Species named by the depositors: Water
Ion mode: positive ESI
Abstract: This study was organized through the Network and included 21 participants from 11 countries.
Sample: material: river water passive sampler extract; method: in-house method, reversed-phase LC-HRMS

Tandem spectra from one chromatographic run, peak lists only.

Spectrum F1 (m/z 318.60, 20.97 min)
# STRONG, 15-100%
105.0678 107.0805 107.0849 119.0837 119.0868 121.0636 121.0976 131.0840 133.0992 135.0793 143.0836 145.0974 145.1008 157.0990 159.0777 159.1149 171.1129 173.0946 183.1135 197.1300 313.1851 315.1633

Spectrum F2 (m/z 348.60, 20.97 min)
# STRONG, 15-100%
105.0664 105.0707 107.0805 107.0834 109.1005 119.0837 121.0651 121.0991 123.0785 133.0992 135.0777 143.0819 145.0991 147.1150 149.0918 149.0952 157.0990 159.1131 159.1167 171.1147 187.1113 225.1223

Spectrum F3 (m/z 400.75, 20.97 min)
# STRONG, 15-100%
207.0905
# WEAK, 0-15%
195.1481 208.0938

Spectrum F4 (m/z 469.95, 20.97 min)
# STRONG, 15-100%
133.0992 437.1958 439.1971 441.1883 441.2266 443.2076 445.2078 447.2125 447.2511 447.2867 448.2849 448.3057 449.2277 451.2086 453.2029 453.2328 455.2075 455.2434 457.2196 461.2751 463.2612 467.2372

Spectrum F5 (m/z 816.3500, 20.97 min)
# STRONG, 15-100%
586.1312 659.1647 660.1672 675.1596 676.1668 677.1747 678.1871 679.1710
# WEAK, 0-15%
641.2802 645.2717 652.2911 655.2634 657.1478 663.1898 663.2729 675.2216 683.2491 689.2954 693.2856 717.3707 745.3508 749.2961

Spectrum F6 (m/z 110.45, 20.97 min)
# STRONG, 15-100%
55.9328 56.9410 57.9337 58.0641 59.0719 59.9285 62.9278 72.9357 77.0371 81.9355 91.0523
# WEAK, 0-15%
51.0226 55.0532 56.9389 65.0366 67.0526 71.9273 71.9297 79.0524 79.0562 80.0479 105.0678

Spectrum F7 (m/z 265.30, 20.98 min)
# STRONG, 15-100%
67.0549 81.0673 105.0678 107.0849 119.0837 128.0621 129.0665 131.0856 133.0992 137.0575 143.0819 143.0869 145.0974 145.1008 157.1007 159.1149 165.0684 169.0988 171.1111 259.1341 259.1409 259.1454

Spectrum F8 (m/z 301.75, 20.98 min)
# STRONG, 15-100%
105.0678 105.0707 107.0849 119.0822 119.0853 121.0991 131.0840 135.0809 143.0819 145.0991 147.0776 151.0714 151.0765 157.0990 159.1149 169.0988 171.1147 173.0928 183.1135 195.1167 197.1300 297.1497

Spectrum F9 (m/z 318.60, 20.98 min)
# STRONG, 15-100%
105.0678 107.0820 107.0849 109.0976 119.0822 119.0853 121.0991 133.0992 135.0793 143.0852 145.0991 155.0837 157.0990 159.1131 161.0920 169.1006 171.1129 173.0965 185.0965 185.1328 215.1456 313.1751

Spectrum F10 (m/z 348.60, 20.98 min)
# STRONG, 15-100%
105.0664 107.0820 109.0624 119.0837 123.0816 133.0992 135.0777 143.0819 145.1008 149.0935 157.0972 157.1007 159.0777 159.1149 161.0938 171.1184 173.0946 183.1154 187.1094 316.0537 316.0587 329.1755

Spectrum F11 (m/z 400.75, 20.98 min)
# STRONG, 15-100%
207.0905
# WEAK, 0-15%
195.1481 208.0938

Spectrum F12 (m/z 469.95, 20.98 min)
# STRONG, 15-100%
121.1007 135.0760 149.0935 189.1235 439.2089 439.2383 441.1883 441.2207 443.1928 445.1930 447.2066 447.2897 448.2938 451.2325 453.1849 453.2238 455.2195 457.1866 459.2210 461.2661 467.2281

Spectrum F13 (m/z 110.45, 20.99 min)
# STRONG, 15-100%
55.9338 56.9410 57.9337 58.0642 59.0709 62.9289 72.9357 77.0383 81.9368 91.0537
# WEAK, 0-15%
51.0216 55.0533 59.9285 64.9257 65.0378 67.0537 71.9273 79.0525 80.0479 103.0529 105.0664 105.0693

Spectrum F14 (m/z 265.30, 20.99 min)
# STRONG, 15-100%
105.0693 107.0835 119.0838 129.0681 131.0824 131.0856 133.0993 137.0592 137.0625 143.0819 145.1008 155.0837 157.0990 159.1150 165.0667 169.0988 171.1130 171.1166 173.0928 173.0965 173.1298 183.1155

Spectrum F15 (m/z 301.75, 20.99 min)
# STRONG, 15-100%
105.0693 105.0722 107.0835 119.0807 119.0838 121.1023 131.0840 133.1009 143.0836 145.0974 145.1008 151.0749 157.0973 157.1008 159.1132 169.1007 171.1130 181.0979 195.1128 197.1340 199.1100 299.1642

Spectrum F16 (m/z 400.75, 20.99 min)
# STRONG, 15-100%
207.0906
# WEAK, 0-15%
195.1481 208.0939

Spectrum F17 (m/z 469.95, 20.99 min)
# STRONG, 15-100%
109.0639 135.0777 149.0935 437.1960 437.2312 441.1855 445.2317 447.2691 447.2899 453.2150 453.2299 455.1927 455.2226 457.1837 457.2227 457.2407 459.2061 461.1969 461.2059 461.2331 461.2391 467.2040

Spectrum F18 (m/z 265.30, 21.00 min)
# STRONG, 15-100%
55.0533 91.0523 105.0693 107.0835 107.0864 119.0838 129.0697 131.0824 133.0976 137.0559 137.0592 141.0705 143.0836 145.0974 155.0837 157.0990 157.1026 159.1167 165.0667 165.0703 171.1130 183.1174

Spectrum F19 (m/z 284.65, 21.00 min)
# STRONG, 15-100%
105.0650 105.0693 107.0835 119.0807 119.0853 123.0801 131.0824 133.0993 135.0793 143.0836 145.0974 157.0990 159.1150 159.1185 165.0703 171.1111 171.1148 171.1185 175.1101 183.1174 187.1095 195.1109

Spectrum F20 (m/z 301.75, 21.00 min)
# STRONG, 15-100%
105.0679 107.0820 119.0838 131.0792 131.0824 133.0993 135.0777 143.0853 145.0974 145.1008 157.0973 157.1008 161.0956 169.1007 171.1148 181.1016 185.1329 187.1114 193.0982 195.1089 195.1168 299.1618

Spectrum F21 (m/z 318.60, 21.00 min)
# STRONG, 15-100%
81.0686 105.0650 105.0693 107.0849 119.0822 121.1007 131.0824 145.1008 157.0990 159.1114 161.0939 171.1148 183.1136 183.1174 185.0947 187.1114 201.1258 255.1360 313.1752 313.1802 315.1584 315.1934

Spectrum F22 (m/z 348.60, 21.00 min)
# STRONG, 15-100%
93.0701 105.0664 107.0835 109.1006 119.0838 121.1007 133.0993 135.0777 135.0809 143.0819 145.0974 157.0990 159.1132 161.0921 171.1148 175.1101 187.1114 213.1241 316.0563 329.1731 331.0811 331.0862

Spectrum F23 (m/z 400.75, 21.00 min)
# STRONG, 15-100%
207.0906
# WEAK, 0-15%
107.0835 119.0838 121.1007 131.0824 133.0993 135.0793 145.0957 145.1008 157.1008 159.1132 159.1167 173.0947 175.1101 187.1095 195.1462 208.0919 215.1024 373.1953 386.2164 387.1716 395.1989

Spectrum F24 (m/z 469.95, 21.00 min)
# STRONG, 15-100%
161.0956 437.1637 437.1960 443.1959 443.2196 443.2373 445.2139 445.2287 447.1978 447.2691 447.2839 447.2928 451.2028 451.2177 453.2120 453.2269 453.2389 453.2478 459.2332 461.2722 463.2493 465.2185

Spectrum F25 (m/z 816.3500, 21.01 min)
# STRONG, 15-100%
641.3088 643.2621 647.3063 647.3455 649.2937 649.3367 652.3093 653.2670 653.2850 661.2861 677.1713 677.1860 697.2801 717.3559 717.3671 717.3784 718.3677 718.3828 718.3903 718.3978 751.3114 771.3456

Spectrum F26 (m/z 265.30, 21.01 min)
# STRONG, 15-100%
81.0685 105.0692 107.0834 119.0852 129.0680 131.0823 133.1008 137.0574 143.0835 145.0990 147.1150 155.0836 157.0954 157.0989 157.1024 159.0776 159.1131 165.0665 165.0701 169.1005 171.1110 171.1165

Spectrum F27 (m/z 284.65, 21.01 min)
# STRONG, 15-100%
105.0692 107.0834 119.0821 119.0852 119.0883 121.1006 131.0823 131.0855 133.0975 133.1008 143.0835 145.0973 145.1024 157.0954 157.1007 159.1148 159.1184 165.0647 165.0701 169.0969 175.1099 183.1134

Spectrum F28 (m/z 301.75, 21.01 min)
# STRONG, 15-100%
95.0826 105.0692 107.0834 107.0863 119.0821 119.0852 121.0991 131.0839 133.1008 143.0801 145.0973 155.0836 157.0989 169.0987 171.1146 173.0945 183.1172 185.0945 195.1127 197.1318 299.1567 299.1689

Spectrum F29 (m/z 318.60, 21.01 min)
# STRONG, 15-100%
91.0536 93.0673 95.0840 105.0663 105.0706 119.0837 131.0807 131.0855 133.0992 143.0818 145.0990 149.0934 157.0971 157.1024 159.1184 171.1128 173.0927 183.1134 187.1112 313.1799 315.1557 315.1956

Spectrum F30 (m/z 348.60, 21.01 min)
# STRONG, 15-100%
95.0840 105.0692 107.0834 119.0806 119.0837 131.0839 133.1008 135.0792 143.0835 145.1007 157.0971 159.1131 161.0937 171.1146 173.0964 175.1099 183.1154 199.1079 316.0561 331.0782 331.0833 331.0884

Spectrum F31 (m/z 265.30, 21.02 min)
# STRONG, 15-100%
91.0536 105.0678 107.0834 107.0863 119.0837 129.0664 131.0823 131.0855 133.1024 135.0792 143.0835 145.1007 155.0818 157.0989 159.1148 165.0665 165.0701 169.0987 171.1165 173.1296 185.0945 187.1093

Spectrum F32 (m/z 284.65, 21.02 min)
# STRONG, 15-100%
91.0536 93.0673 105.0678 105.0721 107.0834 119.0821 119.0852 121.0635 129.0696 131.0823 131.0855 133.0992 143.0835 143.0868 145.0973 149.0934 157.0989 159.1148 165.0683 169.1005 171.1128 185.1308

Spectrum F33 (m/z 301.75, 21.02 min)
# STRONG, 15-100%
105.0678 105.0706 107.0834 107.0863 119.0806 119.0837 129.0664 131.0839 133.0992 143.0818 145.0990 147.1150 155.0818 157.0989 159.0812 159.1148 171.1146 173.0982 183.1134 183.1172 185.1327 225.1348

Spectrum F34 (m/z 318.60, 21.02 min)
# STRONG, 15-100%
91.0522 105.0678 107.0834 109.0990 119.0837 121.0991 131.0807 131.0839 133.0975 133.1008 143.0835 145.0973 157.0989 159.0794 159.1184 169.1005 171.1128 183.1134 183.1172 187.1093 226.2125 313.1824

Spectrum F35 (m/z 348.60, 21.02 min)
# STRONG, 15-100%
105.0663 105.0692 107.0848 119.0852 121.0635 123.0784 131.0839 133.0992 135.0792 143.0835 145.0990 147.0792 157.0971 157.1024 159.1148 169.1005 171.1128 171.1165 173.0927 316.0561 331.0782 331.0859

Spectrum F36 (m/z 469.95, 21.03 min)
# STRONG, 15-100%
119.0837 149.0934 437.2249 445.2283 447.2004 447.2509 447.2865 447.2984 451.2054 453.2146 453.2265 455.1953 455.2072 455.2133 455.2402 456.2892 457.2133 457.2343 461.2658 461.2779 467.2097 467.2400

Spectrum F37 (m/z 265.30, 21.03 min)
# STRONG, 15-100%
93.0686 105.0648 105.0677 107.0833 119.0836 121.0990 129.0680 131.0838 133.1007 143.0817 143.0851 145.0989 147.0791 155.0835 157.0988 157.1023 159.1147 169.1004 171.1109 171.1145 183.1152 187.1111

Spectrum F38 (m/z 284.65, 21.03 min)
# STRONG, 15-100%
105.0677 107.0833 109.0990 119.0836 119.0867 129.0664 131.0822 133.0975 143.0800 143.0868 145.0989 157.0970 159.0758 159.1130 159.1165 161.0918 169.0986 169.1022 171.1145 173.1295 183.1152 225.1326

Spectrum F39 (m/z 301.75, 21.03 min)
# STRONG, 15-100%
81.0685 105.0677 107.0818 107.0847 119.0805 119.0836 121.1005 131.0838 143.0834 145.0972 145.1023 147.1132 157.0988 159.1130 159.1183 167.0855 169.1004 171.1109 173.0944 183.1134 183.1172 225.1368

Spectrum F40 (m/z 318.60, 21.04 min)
# STRONG, 15-100%
91.0535 105.0677 107.0833 119.0836 131.0822 133.0991 135.0808 145.1006 157.0988 159.1130 159.1165 171.1164 173.0926 183.1134 185.0963 185.1288 187.1130 195.1145 197.1278 199.1117 313.1773 315.1879

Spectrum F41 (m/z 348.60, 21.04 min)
# STRONG, 15-100%
105.0677 107.0833 119.0851 133.0958 133.1007 135.0791 143.0834 145.0989 147.0774 149.0950 157.0953 157.0988 159.0793 159.1147 161.0936 173.0907 173.0944 183.1152 199.1098 316.0534 331.0729 331.0806

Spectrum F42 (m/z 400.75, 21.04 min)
# STRONG, 15-100%
105.0677 107.0847 109.1004 119.0821 121.0975 123.0783 133.0991 135.0775 135.0808 145.0989 145.1023 157.1006 159.1130 161.0936 207.0863 207.0903 207.0984 373.2001 383.1815 385.2040 389.1931 397.1936

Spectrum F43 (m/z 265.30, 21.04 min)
# STRONG, 15-100%
81.0685 91.0522 105.0692 107.0833 119.0836 129.0680 131.0822 131.0854 133.0975 133.1007 143.0800 143.0834 145.0989 155.0853 157.0988 159.1147 169.1022 171.1145 183.1134 185.1326 187.1111 223.0583

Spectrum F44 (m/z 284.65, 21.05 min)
# STRONG, 15-100%
93.0686 105.0677 105.0706 107.0847 119.0836 119.0867 129.0664 131.0838 133.0975 133.1007 135.0775 143.0851 145.0989 157.0970 157.1023 159.0776 159.1130 161.0954 169.0968 171.1145 185.1288 187.1073

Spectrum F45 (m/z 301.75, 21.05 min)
# STRONG, 15-100%
105.0677 107.0804 107.0847 109.1004 119.0836 121.0990 131.0838 133.0975 135.0775 143.0817 143.0868 145.0989 157.1006 159.0811 161.0972 169.0986 171.1164 173.0963 183.1152 211.1098 225.1283 299.1638

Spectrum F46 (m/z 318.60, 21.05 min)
# STRONG, 15-100%
91.0522 105.0677 107.0818 107.0847 119.0836 121.1005 123.0799 131.0838 133.0991 143.0834 145.0972 157.1006 157.1041 159.1130 159.1165 169.1004 171.1127 171.1164 183.1152 195.1165 225.1262 315.1904

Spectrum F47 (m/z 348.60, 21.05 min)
# STRONG, 15-100%
105.0692 107.0818 107.0862 119.0851 123.0783 131.0822 133.0975 133.1007 135.0791 145.1006 147.0774 157.0970 157.1006 159.1130 161.0936 171.1164 173.0963 175.1117 187.1092 199.1098 211.1098 316.0559

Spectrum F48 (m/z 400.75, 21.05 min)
# STRONG, 15-100%
105.0677 107.0818 107.0847 119.0821 119.0851 121.0990 123.0783 125.0941 131.0854 133.0958 133.0991 135.0808 145.0989 149.0950 159.1147 161.0936 173.0944 175.1080 207.0883 207.0923 215.1083 373.1622

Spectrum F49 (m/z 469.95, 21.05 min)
# STRONG, 15-100%
133.0991 161.0936 173.1314 439.2084 439.2526 441.1908 441.1996 441.2262 443.1982 443.2189 445.1984 447.2417 447.2833 447.2922 453.2054 455.2100 457.2071 457.2191 459.2326 461.2143 461.2746 465.2269

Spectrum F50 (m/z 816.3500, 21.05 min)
# STRONG, 15-100%
663.1746 663.1818 663.2000 663.2108 663.2252 663.2433 664.1837 664.1909 664.2018 664.2090 664.2162
# WEAK, 0-15%
653.2553 659.3190 663.1674 663.3120 664.2271 664.2343 667.2590 673.3180 677.3165 779.3505 803.3616

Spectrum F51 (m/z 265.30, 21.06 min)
# STRONG, 15-100%
81.0673 91.0536 93.0687 105.0693 107.0863 119.0837 129.0681 131.0839 133.0992 141.0688 142.0744 143.0835 145.0974 145.1007 157.0972 159.1131 159.1167 161.0920 169.0988 171.1147 223.0564 223.0627

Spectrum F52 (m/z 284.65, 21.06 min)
# STRONG, 15-100%
93.0687 105.0678 107.0820 107.0849 119.0822 131.0856 133.0992 133.1024 143.0802 143.0835 145.0974 145.1007 155.0819 157.0972 157.1007 159.1149 169.0969 169.1024 171.1111 171.1147 173.1297 189.1235

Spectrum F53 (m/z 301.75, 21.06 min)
# STRONG, 15-100%
105.0678 107.0805 107.0834 109.0639 119.0837 121.1007 131.0823 133.0976 133.1008 135.0776 135.0809 143.0819 145.0990 157.0972 157.1007 159.0795 159.1167 171.1129 173.0928 181.0978 225.1264 299.1641

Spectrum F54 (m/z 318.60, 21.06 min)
# STRONG, 15-100%
91.0523 105.0693 107.0834 119.0822 121.1007 131.0839 133.0976 133.1008 143.0852 145.0974 145.1007 157.1007 159.1149 161.0956 169.0988 181.0978 187.1094 195.1187 311.1684 313.1751 313.1850 315.1932

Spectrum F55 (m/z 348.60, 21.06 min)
# STRONG, 15-100%
105.0678 107.0834 119.0807 119.0837 121.0991 123.0785 131.0839 133.0992 135.0776 135.0809 145.0990 147.0759 157.0990 159.1114 159.1167 169.0988 171.1147 173.0946 187.1094 209.1300 227.1405 329.1729

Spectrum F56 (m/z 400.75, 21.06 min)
# STRONG, 15-100%
95.0840 107.0834 109.0624 119.0837 121.0976 133.0960 133.1008 135.0776 145.0974 157.0990 159.1149 161.0938 173.0946 187.1094 207.0905 373.2059 375.1830 375.2075 387.1743 387.1798 391.2095 399.2111

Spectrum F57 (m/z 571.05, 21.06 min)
# STRONG, 15-100%
513.2003 513.2194 513.2257 513.2352 513.2480 515.2059 515.2154 515.2218 515.2377 515.2473 515.2537 515.2600 516.2452 517.2281 517.2697 519.2128 525.2217 529.1995 533.2993 539.2260 543.2302 555.2423

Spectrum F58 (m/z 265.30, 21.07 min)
# STRONG, 15-100%
81.0673 91.0523 105.0678 119.0822 119.0853 129.0681 131.0823 131.0856 133.0976 143.0802 143.0835 145.0974 145.1007 155.0854 157.0990 159.1167 169.1024 171.1129 183.1154 185.1290 223.0564 223.0606

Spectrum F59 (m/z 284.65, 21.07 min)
# STRONG, 15-100%
95.0854 105.0693 107.0834 119.0837 131.0807 131.0839 133.0976 133.1008 135.0809 143.0835 145.0990 147.0793 157.0990 159.1114 161.0938 171.1147 171.1184 183.1135 185.1328 187.1113 195.1128 197.1299

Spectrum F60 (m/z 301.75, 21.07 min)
# STRONG, 15-100%
81.0673 105.0678 107.0849 109.0654 119.0822 119.0868 121.0976 131.0856 133.0992 143.0852 145.0957 145.1007 149.0952 157.0972 157.1007 159.0777 159.1131 159.1167 161.0938 171.1166 183.1135 211.1080

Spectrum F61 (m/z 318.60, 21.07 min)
# STRONG, 15-100%
91.0536 105.0664 107.0849 119.0822 119.0853 131.0839 145.0990 157.0972 157.1007 159.0777 159.1149 171.1147 171.1184 183.1173 195.1128 209.1300 227.1024 255.1382 301.1391 313.1751 315.1882 315.1932

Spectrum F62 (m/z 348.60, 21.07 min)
# STRONG, 15-100%
105.0664 105.0707 107.0820 107.0849 109.0624 119.0853 121.1007 131.0839 133.0992 135.0793 143.0835 145.0974 145.1007 157.0972 157.1025 159.1149 161.0938 171.1129 173.0928 183.1135 187.1094 213.1261

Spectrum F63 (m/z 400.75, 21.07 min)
# STRONG, 15-100%
105.0678 107.0834 109.0654 119.0822 119.0868 121.0991 123.0785 133.0992 135.0793 135.0825 143.0819 145.1007 147.0793 157.0990 159.1149 161.0920 173.0946 207.0865 207.0905 213.1261 375.1803 387.1853
